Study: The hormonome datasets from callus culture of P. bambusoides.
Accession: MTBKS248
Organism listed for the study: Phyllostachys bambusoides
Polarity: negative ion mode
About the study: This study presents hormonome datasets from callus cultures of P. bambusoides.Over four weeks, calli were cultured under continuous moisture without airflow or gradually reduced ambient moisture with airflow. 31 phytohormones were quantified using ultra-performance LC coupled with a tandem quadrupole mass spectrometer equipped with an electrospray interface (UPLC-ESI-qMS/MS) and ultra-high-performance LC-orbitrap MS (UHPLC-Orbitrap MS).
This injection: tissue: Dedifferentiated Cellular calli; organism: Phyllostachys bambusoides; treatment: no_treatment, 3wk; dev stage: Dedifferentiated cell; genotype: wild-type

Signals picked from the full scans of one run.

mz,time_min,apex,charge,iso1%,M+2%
331.104,17.66,6.2e3,-,-,-
331.240,17.69,2.1e6,-,-,-
333.245,17.70,1.6e4,-,-,-
331.204,17.73,2.3e3,-,-,-
333.182,17.73,2.3e3,-,-,-
331.192,17.74,1.7e3,-,-,-
331.131,17.77,2.1e3,-,-,-
333.229,17.78,2.1e3,-,-,-
333.209,17.79,1.3e3,-,-,-
331.192,17.80,1.9e3,-,-,-
331.256,17.84,3.6e3,-,-,-
333.031,17.84,3.2e3,-,-,-
331.260,17.85,5.0e3,-,-,-
331.223,17.85,3.4e3,-,-,-
331.192,17.85,1.9e3,-,-,-
333.120,17.89,2.9e3,-,-,-
333.110,17.91,1.7e3,-,-,-
331.177,17.91,8.9e4,-,-,-
331.070,17.94,3.2e3,-,-,-
331.133,17.95,2.8e3,-,-,-
331.193,17.97,2.2e3,-,-,-
331.167,17.99,2.0e3,-,-,-
333.168,18.00,3.0e6,-,-,-
330.984,18.02,1.9e3,-,-,-
331.167,18.05,1.3e3,-,-,-
331.096,18.05,2.1e3,-,-,-
333.229,18.07,3.7e3,-,-,-
333.284,18.13,2.7e3,-,-,-
331.167,18.16,1.8e3,-,-,-
333.156,18.17,5.7e3,-,-,-
331.140,18.18,1.3e4,-,-,-
333.255,18.18,2.2e3,-,-,-
331.249,18.19,6.3e4,-,-,-
333.050,18.21,2.4e3,-,-,-
331.050,18.23,1.9e3,-,-,-
333.075,18.24,4.2e3,-,-,-
333.182,18.25,1.4e3,-,-,-
331.177,18.25,5.8e4,-,-,-
333.135,18.27,8.5e3,-,-,-
333.207,18.27,2.1e3,-,-,-
331.117,18.27,7.4e3,-,-,-
331.204,18.33,2.3e3,-,-,-
331.155,18.36,1.5e4,-,-,-
333.120,18.38,3.6e3,-,-,-
333.229,18.39,4.7e3,-,-,-
331.192,18.46,2.0e3,-,-,-
333.146,18.46,1.7e3,-,-,-
330.984,18.47,2.1e3,-,-,-
333.183,18.48,1.7e3,-,-,-
331.131,18.49,1.4e3,-,-,-
322.070,18.55,4.4e3,-,-,-
328.120,18.55,2.4e3,-,-,-
328.157,18.60,1.6e3,-,-,-
328.177,18.68,7.7e3,-,-,-
328.248,18.71,1.8e3,-,-,-
328.237,18.73,2.3e3,-,-,-
328.201,18.77,4.1e3,-,-,-
328.139,18.82,9.5e3,-,-,-
328.222,18.86,7.1e5,-,-,-
322.203,19.02,7.3e3,-,-,-
328.149,19.06,3.6e3,-,-,-
322.130,19.11,4.8e3,-,-,-
328.249,19.11,3.0e3,-,-,-
322.094,19.15,2.7e3,-,-,-
328.120,19.17,2.0e3,-,-,-
322.151,19.19,2.6e3,-,-,-
328.167,19.26,1.2e3,-,-,-
322.094,19.30,1.4e3,-,-,-
328.139,19.34,5.0e3,-,-,-
322.175,19.34,1.2e4,-,-,-
328.168,19.39,1.6e3,-,-,-
322.130,19.49,1.2e4,-,-,-
322.166,19.55,9.8e3,-,-,-
328.223,19.55,5.5e6,-,-,-
322.203,19.57,5.6e4,-,-,-
322.188,19.61,1.5e3,-,-,-
328.249,19.78,3.2e3,-,-,-
322.094,19.84,1.8e3,-,-,-
322.130,19.92,2.2e3,-,-,-
322.094,19.92,1.3e3,-,-,-
322.211,19.98,3.9e3,-,-,-
328.149,20.02,2.9e3,-,-,-
328.177,20.03,1.7e3,-,-,-
322.136,20.06,2.4e4,-,-,-
328.140,20.20,3.4e3,-,-,-
322.187,20.21,3.1e3,-,-,-
322.212,20.22,1.8e3,-,-,-
328.177,20.28,1.7e3,-,-,-
328.156,20.39,2.2e3,-,-,-
